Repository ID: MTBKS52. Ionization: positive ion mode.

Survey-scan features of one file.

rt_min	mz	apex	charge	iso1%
1.90	290.138	2.4e1	-	-
1.90	549.240	1.6e1	-	-
1.91	170.043	4.6e1	-	-
1.91	189.127	3.4e1	-	-
1.91	142.049	2.7e1	-	-
1.91	221.087	2.3e1	-	-
1.92	130.968	2.1e1	-	-
1.93	169.014	3.6e1	-	-
1.94	462.257	2.9e1	-	-
1.95	158.965	3.1e1	-	-
1.95	778.306	2.2e1	-	-
1.97	241.162	6.1e1	-	-
1.98	121.065	3.5e1	-	-
1.99	128.956	2.1e1	-	-
2.00	158.960	4.3e1	-	-
2.00	148.060	1.7e1	-	-
2.02	116.070	4.8e1	-	-
2.03	258.148	5.1e1	-	-
2.03	116.073	3.8e1	-	-
2.04	474.215	2.7e1	-	-
2.04	134.106	1.5e1	-	-
2.05	130.965	1.9e1	-	-
2.06	186.078	3.9e1	-	-
2.07	253.111	1.8e1	-	-
2.09	261.150	6.7e1	-	-
2.10	241.156	4.2e1	-	-
2.10	184.063	3.2e1	-	-
2.11	335.158	2.7e1	-	-
2.11	141.961	5.2e1	-	-
2.14	251.109	2.2e1	-	-
2.16	128.953	3.0e1	-	-
2.16	123.044	1.8e1	-	-
2.16	230.162	1.9e1	-	-
2.18	166.083	1.6e1	-	-
2.22	158.964	5.3e1	-	-
2.22	304.155	2.3e1	-	-
2.24	574.129	2.3e1	-	-
2.24	268.097	1.5e1	-	-
2.25	128.951	2.9e1	-	-
2.26	160.077	4.2e1	-	-
2.27	358.205	3.1e1	-	-
2.27	323.066	1.9e1	-	-
2.27	296.128	3.4e1	-	-
2.27	166.087	2.6e1	-	-
2.28	239.102	2.2e1	-	-
2.30	538.125	4.9e1	-	-
2.30	356.025	2.8e1	-	-
2.30	109.028	2.3e1	-	-
2.31	286.146	7.3e1	-	-
2.31	189.125	6.0e1	-	-
2.31	388.215	3.1e1	-	-
2.32	189.123	6.4e1	-	-
2.32	388.227	4.6e1	-	-
2.33	186.953	1.9e1	-	-
2.35	179.049	5.3e1	-	-
2.36	314.178	2.7e1	-	-
2.36	297.106	1.8e1	-	-
2.36	120.084	1.6e1	-	-
2.37	271.077	3.4e1	-	-
2.37	304.152	1.7e1	-	-
2.38	376.180	2.0e1	-	-
2.38	158.960	5.0e1	-	-
2.39	130.968	3.3e1	-	-
2.40	141.961	4.4e1	-	-
2.40	459.209	2.4e1	-	-
2.41	305.116	3.8e1	-	-
2.42	328.200	5.4e1	-	-
2.42	321.099	5.0e1	-	-
2.42	128.954	4.2e1	-	-
2.42	158.006	1.5e1	-	-
2.43	362.187	2.1e1	-	-
2.43	322.087	1.7e1	-	-
2.44	169.051	5.7e1	-	-
2.44	375.190	2.5e1	-	-
2.44	111.021	1.7e1	-	-
2.45	215.142	3.9e1	-	-
2.45	281.116	2.7e1	-	-
2.49	304.154	3.0e1	-	-
2.49	116.069	2.5e1	-	-
2.49	186.960	1.7e1	-	-
2.55	103.056	7.4e1	-	-
2.55	120.348	7.3e1	-	-
2.55	166.400	7.3e1	-	-
2.55	331.190	3.4e1	-	-
2.56	522.261	2.3e1	-	-
2.58	137.062	5.6e1	-	-
2.58	179.070	5.5e1	-	-
2.58	348.178	3.7e1	-	-
2.58	379.165	2.8e1	-	-
2.60	434.165	6.1e1	-	-
2.60	373.190	1.7e1	-	-
2.60	141.960	5.3e1	-	-
2.60	369.114	1.9e1	-	-
2.61	222.078	1.8e1	-	-
2.61	102.090	1.8e1	-	-
2.62	215.135	2.0e1	-	-
2.63	308.093	7.5e1	-	-
2.63	370.003	7.4e1	-	-
2.64	385.119	3.9e1	-	-
2.64	114.978	1.6e1	-	-
2.65	157.133	2.8e1	-	-
2.65	137.026	2.1e1	-	-
2.65	261.047	5.4e1	-	-
2.65	195.125	2.8e1	-	-
2.65	132.104	2.2e1	-	-
2.65	217.114	1.6e1	-	-
2.66	249.130	6.0e1	-	-
2.68	113.965	5.2e1	-	-
2.69	158.964	6.4e1	-	-
2.71	422.162	6.9e1	-	-
2.71	492.147	2.2e1	-	-
2.71	376.174	1.9e1	-	-
2.71	141.962	4.7e1	-	-
2.71	272.165	2.3e1	-	-
2.72	173.130	5.0e1	-	-
2.72	505.221	2.1e1	-	-
2.73	279.137	6.8e1	-	-
2.73	130.970	3.9e1	-	-
2.73	201.122	2.9e1	-	-
2.73	331.202	2.8e1	-	-
2.73	102.094	1.8e1	-	-
2.74	177.055	2.4e1	-	-
2.74	251.066	1.7e1	-	-
2.76	219.055	5.2e1	-	-
2.76	158.080	3.2e1	-	-
2.78	516.230	5.5e1	-	-
2.78	243.136	4.8e1	-	-
2.78	128.955	4.2e1	-	-
2.80	120.080	2.1e1	-	-
2.83	158.963	6.9e1	-	-
2.85	219.051	7.5e1	-	-
2.87	189.122	6.2e1	-	-
2.87	816.411	1.9e1	-	-
2.87	143.115	1.5e1	-	-
2.87	111.980	1.5e1	-	-
2.87	186.956	2.7e1	-	-
2.89	288.191	3.4e1	-	-
2.90	347.196	2.4e1	-	-
2.93	330.202	1.6e1	-	-
2.93	261.144	1.6e1	-	-
2.95	213.160	2.3e1	-	-
2.95	158.005	1.7e1	-	-
2.96	158.963	7.0e1	-	-
2.97	128.952	3.8e1	-	-
2.98	235.059	1.7e1	-	-
3.02	186.960	2.2e1	-	-
3.04	102.090	1.6e1	-	-
3.05	130.966	3.9e1	-	-
3.08	141.960	4.5e1	-	-
3.09	116.074	2.3e1	-	-
3.10	402.234	1.7e1	-	-
3.11	111.021	2.2e1	-	-
3.12	757.183	2.7e1	-	-
3.13	116.070	2.3e1	-	-
3.13	230.162	2.0e1	-	-
3.14	157.998	1.9e1	-	-
3.19	102.091	1.5e1	-	-
3.20	192.066	3.3e1	-	-
3.20	111.023	1.8e1	-	-
3.20	130.968	3.9e1	-	-
3.21	353.091	4.6e1	-	-
3.23	483.045	5.5e1	1	48
3.23	743.195	4.4e1	-	-
3.23	207.068	4.2e1	-	-
3.24	267.134	7.4e1	-	-
3.24	177.056	3.1e1	-	-
3.25	113.965	5.8e1	-	-
3.26	115.078	2.3e1	-	-
3.27	128.955	3.4e1	-	-
3.29	420.146	7.1e1	-	-
3.29	281.117	2.1e1	-	-
3.30	339.098	1.9e1	-	-
3.31	128.952	4.1e1	-	-
3.31	205.091	2.2e1	-	-
3.31	302.213	1.7e1	-	-
3.31	170.056	3.4e1	-	-
3.31	213.076	2.6e1	-	-
3.31	375.231	1.8e1	-	-
3.32	171.066	6.4e1	-	-
3.35	781.438	4.9e1	-	-
3.36	569.301	1.7e1	-	-
3.37	582.160	3.1e1	-	-
3.37	563.139	2.8e1	-	-
3.41	551.928	6.1e1	-	-
3.41	743.197	2.8e1	-	-
3.42	130.965	4.0e1	-	-
3.44	147.043	2.2e1	-	-
3.45	141.959	4.1e1	-	-
3.47	158.963	7.4e1	1	12
3.47	316.225	4.9e1	-	-
3.47	474.273	1.7e1	-	-
3.48	141.963	4.2e1	-	-
3.48	186.960	1.9e1	-	-
3.51	374.233	4.3e1	-	-
3.54	457.111	6.8e1	-	-
3.54	236.097	3.1e1	-	-
3.54	530.018	1.6e1	-	-
3.54	376.150	1.6e1	-	-
3.54	102.092	1.5e1	-	-
3.55	347.133	7.4e1	-	-
3.55	117.094	6.5e1	-	-
3.55	363.108	4.5e1	-	-
3.55	127.077	4.1e1	-	-
3.55	416.249	1.6e1	-	-
3.57	128.951	3.1e1	-	-
3.57	111.022	2.5e1	-	-
3.60	607.608	6.9e1	2	113
3.60	635.074	4.2e1	-	-
3.61	461.106	2.2e1	-	-
3.61	693.082	2.1e1	-	-
3.62	634.065	5.6e1	-	-
3.62	614.140	3.5e1	1	34
3.64	436.179	5.0e1	-	-
3.64	130.160	2.1e1	-	-
3.69	263.140	3.4e1	-	-
3.70	111.022	2.5e1	-	-
3.71	773.226	6.2e1	-	-
3.71	255.128	4.4e1	-	-
3.71	616.269	3.8e1	-	-
3.72	128.955	3.9e1	-	-
3.72	141.960	3.8e1	-	-
3.72	186.959	2.3e1	-	-
3.74	158.962	6.9e1	-	-
3.75	158.965	6.0e1	-	-
3.75	128.951	3.0e1	-	-
3.77	596.160	6.4e1	-	-
3.77	410.179	3.3e1	-	-
3.78	608.111	7.8e1	-	-
3.78	634.068	6.0e1	-	-
3.79	607.613	5.7e1	-	-
3.79	681.071	4.1e1	-	-
3.79	1217.231	3.5e1	-	-
3.80	1773.421	4.1e1	-	-
3.80	1796.356	3.8e1	-	-
3.80	1774.446	3.4e1	-	-
3.81	608.607	4.6e1	-	-
3.81	1796.389	3.9e1	-	-
3.81	581.397	3.6e1	-	-
3.81	1183.281	3.4e1	-	-
3.81	599.129	2.1e1	-	-
3.81	614.153	6.6e1	-	-
3.81	582.697	6.3e1	-	-
3.81	635.082	5.2e1	-	-
3.81	461.108	2.7e1	-	-
3.81	459.123	1.6e1	-	-
3.82	582.660	5.5e1	-	-
3.82	380.223	2.0e1	-	-
3.83	680.065	5.0e1	-	-
3.83	318.040	2.4e1	-	-
3.84	603.135	5.0e1	1	32
3.84	128.955	2.7e1	-	-
3.84	141.093	1.5e1	-	-
3.85	130.970	3.1e1	-	-
3.86	634.068	6.6e1	-	-
3.86	635.072	5.4e1	-	-
3.86	607.605	4.6e1	-	-
3.86	1217.237	2.5e1	-	-
3.86	629.146	2.2e1	-	-
3.87	1725.456	6.4e1	1	103
3.87	207.140	5.0e1	-	-
3.87	600.612	3.5e1	-	-
3.87	588.144	1.8e1	-	-
3.88	341.143	5.8e1	-	-
3.88	1130.328	5.6e1	-	-
3.88	549.163	2.0e1	-	-
3.88	102.093	1.7e1	-	-
3.91	524.161	6.7e1	1	28
3.92	627.160	7.1e1	-	-
3.92	633.143	5.2e1	-	-
3.92	1277.248	3.0e1	-	-
3.92	1272.223	1.7e1	-	-
3.93	667.099	3.9e1	-	-
3.93	773.232	2.1e1	-	-
3.93	662.064	1.5e1	-	-
3.95	625.148	2.6e1	-	-
3.96	787.218	7.8e1	-	-
3.96	640.773	3.8e1	-	-
3.96	788.209	3.5e1	-	-
3.97	365.143	3.3e1	-	-
3.97	341.153	1.9e1	-	-
3.97	349.142	1.6e1	-	-
3.97	158.005	1.5e1	-	-
3.98	113.963	4.0e1	-	-
4.00	128.954	3.1e1	-	-
4.00	145.935	1.5e1	-	-
4.01	207.139	3.4e1	-	-
4.01	765.374	2.4e1	-	-
4.02	355.068	3.9e1	-	-
4.02	111.022	2.6e1	-	-
4.02	653.812	6.2e1	-	-
4.02	127.078	5.7e1	-	-
4.02	661.319	3.4e1	-	-
4.03	388.049	4.6e1	-	-
4.04	416.234	4.9e1	-	-
4.05	452.231	6.3e1	-	-
4.05	587.142	5.7e1	-	-
4.05	664.078	4.7e1	-	-
4.06	445.117	5.4e1	-	-
4.06	1748.381	4.0e1	-	-
4.06	603.121	3.6e1	-	-
4.07	1746.354	3.3e1	-	-
4.08	925.208	2.3e1	-	-
4.08	475.284	1.5e1	-	-
4.08	304.168	5.8e1	-	-
4.11	842.099	1.6e1	-	-
4.12	151.040	6.9e1	-	-
4.12	447.094	5.2e1	-	-
4.12	596.167	2.4e1	-	-
4.13	335.133	2.6e1	-	-
4.13	159.104	6.3e1	-	-
4.13	589.610	1.9e1	-	-
4.13	1036.488	1.6e1	-	-
4.14	603.113	3.5e1	-	-
4.14	186.953	1.7e1	-	-
4.15	775.196	3.4e1	-	-
4.15	445.118	3.4e1	-	-
4.15	141.055	2.8e1	-	-
4.16	618.071	5.9e1	-	-
4.16	592.119	5.8e1	-	-
4.16	1182.227	5.8e1	1	107
4.16	619.078	4.2e1	-	-
4.16	588.132	2.3e1	-	-
4.16	957.140	2.3e1	-	-
4.17	591.612	2.6e1	-	-
4.18	603.104	3.3e1	-	-
4.18	664.071	3.0e1	-	-
4.19	177.114	2.6e1	-	-
4.19	199.063	2.5e1	-	-
4.20	758.217	1.9e1	-	-
4.21	158.963	6.5e1	-	-
4.21	141.961	3.3e1	-	-
4.22	634.225	4.6e1	-	-
4.22	613.150	2.0e1	-	-
4.22	614.153	1.7e1	-	-
4.23	130.968	3.9e1	-	-
4.23	177.057	2.3e1	-	-
4.24	757.222	4.1e1	-	-
4.24	612.158	3.5e1	-	-
4.24	237.191	6.3e1	-	-
4.24	592.257	2.0e1	-	-
4.24	369.122	1.5e1	-	-
4.25	168.069	3.3e1	-	-
4.25	186.957	1.6e1	-	-
4.28	595.531	3.1e1	-	-
4.28	1245.273	2.8e1	-	-
4.28	619.130	2.0e1	-	-
4.29	1244.247	7.0e1	-	-
4.29	617.154	6.2e1	-	-
4.29	529.048	3.4e1	-	-
4.29	1837.409	2.8e1	-	-
4.30	636.247	7.3e1	-	-
4.30	518.221	4.8e1	-	-
4.30	533.166	3.0e1	-	-
4.31	279.175	6.3e1	-	-
4.33	577.162	4.3e1	-	-
4.34	817.220	5.2e1	1	35
4.35	130.971	3.2e1	-	-
4.35	609.302	2.7e1	-	-
4.35	787.232	2.1e1	-	-
4.35	158.004	1.7e1	-	-
4.36	239.130	7.9e1	-	-
4.36	741.211	5.2e1	-	-
4.37	613.179	1.7e1	-	-
4.38	810.113	6.0e1	-	-
4.38	427.033	3.3e1	-	-
4.39	518.218	7.5e1	-	-
4.39	147.045	3.2e1	-	-
4.39	812.121	3.0e1	-	-
4.40	665.088	2.4e1	-	-
4.41	664.091	3.0e1	-	-
4.41	801.187	7.0e1	1	72
4.41	629.177	5.5e1	-	-
4.41	1434.325	2.5e1	-	-
4.41	1626.343	2.0e1	-	-
4.41	1304.277	1.6e1	-	-
4.42	624.169	4.3e1	-	-
4.42	840.129	4.2e1	-	-
4.42	814.162	1.8e1	-	-
4.43	647.169	3.9e1	-	-
4.43	803.218	3.1e1	-	-
4.43	680.092	2.9e1	-	-
4.43	835.188	1.9e1	-	-
4.43	340.057	1.6e1	-	-
4.44	679.100	7.6e1	-	-
4.44	219.101	7.0e1	-	-
4.44	821.206	1.8e1	-	-
4.45	796.417	2.3e1	-	-
4.45	421.066	2.3e1	-	-
4.46	804.437	3.5e1	3	74
4.46	141.963	4.3e1	-	-
4.46	248.975	2.3e1	-	-
4.47	578.165	1.7e1	-	-
4.47	197.122	1.7e1	-	-
4.48	736.744	7.5e1	3	111
4.48	128.953	3.9e1	-	-
4.48	346.235	3.5e1	-	-
4.50	113.965	4.3e1	-	-
4.50	360.225	2.3e1	-	-
4.50	127.039	2.3e1	-	-
4.50	363.164	1.6e1	-	-
